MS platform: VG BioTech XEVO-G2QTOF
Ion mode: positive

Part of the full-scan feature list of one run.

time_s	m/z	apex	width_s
442	499.234	3.1e2	3
442	110.019	3.1e2	14
442	583.228	1.8e2	6
442	527.237	4.2e2	5
442	534.341	3.6e2	4
442	139.990	3.4e2	1
442	90.507	1.8e2	3
442	532.330	1.6e2	3
443	305.125	1.5e2	2
443	312.207	3.4e2	4
443	472.283	2.2e2	3
443	91.502	1.7e2	3
443	143.067	1.3e2	4
443	140.995	1.2e2	4
444	417.240	2.5e2	4
444	139.987	2.0e2	8
444	224.166	1.8e2	3
444	472.269	1.3e2	5
444	284.613	4.5e2	4
444	275.630	2.5e2	2
444	285.611	2.2e2	4
444	504.296	1.6e2	2
444	269.186	1.2e2	4
445	423.290	5.6e2	4
445	305.130	4.1e2	2
445	294.190	1.7e2	3
445	285.182	1.7e2	6
445	624.276	1.3e2	5
445	469.250	1.4e2	2
445	441.310	1.3e2	5
445	424.288	1.3e2	5
446	516.335	3.9e2	5
446	535.240	2.8e2	5
446	488.288	1.8e2	3
446	433.232	1.5e2	5
446	265.156	2.8e2	5
446	130.051	1.7e2	6
447	488.301	3.0e2	5
447	509.225	2.9e2	5
447	611.155	1.7e2	9
447	437.266	1.6e2	5
448	261.052	2.1e2	5
448	163.036	1.9e2	2
448	514.319	1.6e2	4
448	112.518	1.6e2	3
448	148.058	1.2e2	6
449	537.255	3.5e2	5
449	188.957	1.4e2	7
449	158.961	3.9e2	13
449	153.130	1.8e2	4
449	91.504	1.2e2	2
450	153.126	2.2e2	3
450	190.962	1.3e2	4
450	624.289	1.3e2	1
450	519.239	3.0e2	2
450	199.166	1.8e2	3
450	94.044	1.2e2	3
451	453.251	2.2e2	3
451	158.005	1.7e2	1
451	488.292	1.3e2	3
451	169.083	2.8e2	9
451	267.177	2.8e2	2
451	224.163	2.5e2	1
451	169.976	2.0e2	2
451	532.336	1.2e2	2
451	151.033	1.2e2	3
451	90.505	3.1e2	2
451	112.519	2.3e2	3
451	295.227	1.8e2	2
451	130.964	1.4e2	3
451	147.930	1.6e2	4
451	608.281	1.5e2	1
451	223.990	1.3e2	3
451	128.108	1.1e2	5
452	251.201	1.5e2	5
452	167.142	1.4e2	1
452	158.959	3.2e2	4
452	139.990	2.0e2	2
452	142.121	3.5e2	2
452	112.516	2.3e2	3
452	186.985	1.5e2	2
452	283.173	1.3e2	1
452	148.063	1.2e2	3
452	184.987	3.4e2	4
452	471.272	2.4e2	1
452	453.262	2.0e2	2
453	532.319	2.6e2	2
453	325.176	2.1e2	1
453	128.951	1.5e2	5
453	130.969	1.1e2	3
453	224.164	1.3e2	3
453	269.216	1.2e2	3
454	149.022	1.5e2	2
454	306.619	1.2e2	2
454	441.303	1.2e2	2
454	498.276	5.3e2	6
454	486.282	2.1e2	2
454	139.987	1.9e2	3
454	90.505	2.5e2	1
454	532.324	2.1e2	2
454	486.271	1.8e2	2
455	102.033	2.2e2	6
455	674.385	1.5e2	5
455	171.140	1.4e2	3
455	267.176	2.0e2	6
455	295.225	1.3e2	2
456	142.124	2.0e2	6
456	521.241	1.5e2	2
456	156.989	1.4e2	11
456	251.196	1.3e2	2
456	405.273	1.3e2	4
456	163.041	2.4e2	3
456	521.260	4.7e2	4
456	532.309	4.0e2	5
456	496.271	2.7e2	2
456	717.382	2.3e2	4
456	153.130	1.5e2	3
457	184.984	3.2e2	22
457	169.086	2.4e2	7
457	186.983	2.3e2	3
457	209.061	1.9e2	4
459	186.976	1.2e2	5
459	111.521	2.8e2	6
459	139.985	1.5e2	2
459	184.987	3.1e2	4
459	532.320	2.2e2	4
460	509.228	7.6e2	6
460	516.330	5.5e2	5
460	153.124	2.0e2	6
460	532.340	1.1e2	2
460	453.266	3.0e2	5
460	90.505	3.1e2	2
460	311.200	2.7e2	4
460	436.246	2.4e2	2
460	186.957	1.4e2	3
461	489.299	5.0e2	4
461	171.150	1.4e2	4
461	417.247	1.7e2	5
461	436.258	5.1e2	1
461	469.254	2.6e2	2
461	224.161	1.7e2	2
461	91.503	1.6e2	2
462	186.982	1.6e2	1
462	163.041	1.5e2	2
462	89.507	1.2e2	2
462	225.179	2.0e2	2
462	99.079	1.4e2	1
463	514.316	1.4e2	2
463	94.045	1.4e2	12
463	213.182	1.3e2	5
463	281.248	1.6e2	3
463	199.173	1.5e2	3
463	131.533	1.4e2	7
463	511.193	3.8e2	2
463	142.122	3.2e2	3
463	190.958	2.0e2	2
463	433.232	1.5e2	2
463	182.961	1.2e2	3
463	90.506	2.8e2	7
464	453.267	2.8e2	1
464	469.257	1.9e2	2
464	185.154	1.7e2	5
464	451.265	1.6e2	2
464	139.987	2.9e2	5
464	158.961	4.1e2	7
464	197.156	1.6e2	3
464	186.952	2.0e2	2
464	148.060	1.5e2	1
465	471.273	3.5e2	4
465	91.504	1.8e2	2
465	224.170	1.6e2	1
465	471.267	2.0e2	3
465	251.205	1.5e2	2
465	169.083	2.6e2	2
465	267.181	1.9e2	4
465	139.983	1.2e2	3
466	433.239	3.5e2	5
466	147.931	1.7e2	7
466	281.253	1.2e2	2
466	169.086	2.7e2	3
466	469.250	2.6e2	4
466	112.518	1.8e2	4
466	163.041	1.2e2	5
466	153.131	1.1e2	5
468	94.045	2.6e2	4
468	199.170	1.5e2	3
468	90.508	1.3e2	3
468	223.989	1.5e2	3
469	295.223	1.6e2	3
469	156.992	1.9e2	3
469	269.212	2.7e2	2
469	186.981	2.0e2	3
469	91.504	1.6e2	5
470	251.204	1.4e2	1
470	113.018	1.3e2	6
470	435.255	1.7e2	1
470	169.977	1.3e2	4
470	142.118	1.5e2	1
470	211.167	1.2e2	4
471	224.167	1.4e2	4
471	158.959	2.8e2	2
471	293.210	1.4e2	7
471	111.520	3.6e2	8
471	319.300	1.4e2	5
471	130.965	1.3e2	4
472	186.985	1.4e2	2
472	195.991	1.2e2	3
472	188.957	1.7e2	4
472	182.963	1.8e2	2
473	281.242	1.7e2	3
473	102.034	1.6e2	10
473	415.231	1.6e2	3
473	169.977	1.4e2	2
473	407.295	1.2e2	3
473	199.169	2.2e2	2
473	295.224	1.7e2	3
473	267.175	4.0e2	2
473	433.241	3.8e2	3
473	608.293	1.9e2	3
473	148.060	2.0e2	2
473	113.016	1.9e2	3
473	213.187	1.6e2	5
474	158.961	3.6e2	2
474	141.982	1.3e2	3
474	532.330	1.5e2	2
474	181.160	1.3e2	3
474	451.250	2.5e2	2
474	153.128	1.7e2	1
474	156.989	1.4e2	2
474	269.214	1.3e2	1
474	434.237	1.1e2	4
474	434.247	3.2e2	2
474	415.226	2.0e2	3
474	147.934	1.1e2	2
475	295.233	1.5e2	3
475	283.236	1.4e2	2
475	525.219	2.1e2	1
475	111.519	1.9e2	1
475	453.245	1.7e2	1
475	110.021	3.0e2	6
475	327.192	2.8e2	4
475	624.290	1.2e2	6
476	110.018	3.0e2	2
476	90.504	4.4e2	8
476	113.017	1.7e2	1
476	487.267	1.4e2	4
476	123.084	1.2e2	4
476	153.128	1.1e2	5
477	979.478	3.7e2	5
477	125.093	2.0e2	3
477	269.209	1.3e2	6
478	296.122	4.0e2	4
478	942.566	3.5e2	4
478	125.095	2.8e2	5
478	435.243	2.7e2	4
478	963.516	1.4e2	4
478	618.324	1.3e2	4
478	279.147	1.3e2	5
479	267.174	7.4e2	5
479	123.080	3.2e2	5
479	514.318	2.6e2	5
479	987.589	1.7e2	4
479	276.601	1.6e2	4
479	275.604	1.4e2	6
479	986.609	2.9e2	4
479	514.326	2.0e2	5
479	958.555	1.8e2	2
479	980.474	1.2e2	5
480	489.302	4.1e2	2
480	90.508	3.1e2	7
480	251.198	2.1e2	4
480	131.532	1.9e2	2
480	517.357	1.2e2	5
481	112.518	1.7e2	3
481	437.269	1.7e2	6
481	147.930	1.4e2	5
481	497.276	1.2e2	1
481	139.988	2.7e2	12
481	163.037	1.9e2	9
481	224.164	1.9e2	4
482	91.503	1.5e2	4
482	171.147	1.9e2	2
482	190.958	1.2e2	7
482	142.120	3.0e2	8
482	130.050	1.6e2	3
482	153.128	1.2e2	2
482	171.150	1.2e2	3
482	111.521	3.6e2	3
482	130.965	1.5e2	2
483	281.247	3.7e2	7
483	102.033	1.6e2	1
483	186.983	1.6e2	5
483	169.977	1.6e2	5
483	297.242	1.3e2	1
483	455.274	1.3e2	2
483	199.170	1.2e2	1
483	169.083	3.1e2	1
483	184.988	2.8e2	2
483	186.976	1.6e2	4
483	516.343	1.4e2	2
483	497.273	1.6e2	1
483	624.284	1.5e2	1
484	139.985	1.8e2	3
484	148.059	1.5e2	8
484	453.276	1.1e2	2
484	223.989	1.6e2	3
484	102.031	1.3e2	1
484	128.107	1.6e2	2
484	156.993	1.3e2	2
484	141.980	1.2e2	1
485	608.296	1.4e2	2
485	186.954	1.6e2	2
485	488.303	1.5e2	2
485	267.175	3.4e2	1
485	297.245	1.5e2	2
485	112.519	2.7e2	2
485	94.044	1.8e2	5
486	90.501	1.8e2	4
486	199.165	1.3e2	4
488	523.204	2.0e2	2
488	295.229	1.5e2	6
488	431.223	3.8e2	4
488	186.979	1.7e2	4
488	141.959	1.3e2	3
488	437.265	3.4e2	5
488	472.312	2.3e2	5
489	467.245	5.0e2	4
489	523.216	1.4e2	4
489	269.191	1.8e2	2
489	472.301	2.5e2	2
489	469.257	1.6e2	2
489	182.963	1.2e2	3
490	281.246	2.3e2	5
490	491.217	1.7e2	4
490	169.976	1.7e2	2
490	453.261	3.9e2	2
490	486.277	2.9e2	2
490	493.241	1.4e2	3
490	297.239	1.4e2	4
490	130.052	1.2e2	5
491	514.314	2.9e2	3
491	435.255	2.7e2	4
491	498.320	2.5e2	5
491	439.281	2.2e2	3
491	283.170	2.1e2	4
491	163.037	1.8e2	3
491	223.994	1.1e2	5
491	435.249	2.9e2	4
491	265.161	2.1e2	2
491	608.279	1.4e2	2
491	449.105	1.2e2	2
491	91.505	1.9e2	2
491	171.152	1.3e2	7
491	224.162	2.0e2	2
491	487.287	2.0e2	2
491	94.045	1.5e2	2
492	486.284	3.3e2	1
492	437.270	2.3e2	2
492	233.191	2.1e2	5
492	297.244	1.5e2	2
492	199.167	1.4e2	2
492	184.986	6.2e2	4
492	233.194	3.5e2	2
492	491.230	1.5e2	1
492	469.266	1.4e2	2
492	131.533	1.3e2	4
492	165.980	1.5e2	2
492	439.289	1.4e2	1
492	186.987	1.3e2	3
492	463.677	1.1e2	5
492	140.994	2.6e2	2
492	115.964	1.2e2	4
493	188.957	1.6e2	2
493	451.250	1.5e2	2
493	190.959	1.4e2	1
493	148.059	1.4e2	3
493	130.964	1.3e2	2
493	151.033	1.2e2	2
493	102.033	1.2e2	5
493	498.329	1.5e2	1
493	147.934	1.3e2	4
493	158.963	2.6e2	3
493	269.201	1.1e2	2
494	186.983	2.1e2	3
494	269.189	1.4e2	5
494	184.984	5.7e2	6
494	169.087	2.2e2	1
494	279.233	2.0e2	3
494	91.502	1.6e2	2
495	110.017	2.4e2	7
495	141.980	1.5e2	2
495	153.129	1.8e2	5
495	169.089	1.3e2	2
495	163.041	2.3e2	1
496	169.083	2.2e2	2
496	128.948	1.5e2	2
496	267.174	1.4e2	3
496	483.240	1.8e2	5
496	285.182	1.3e2	3
496	171.098	1.2e2	3
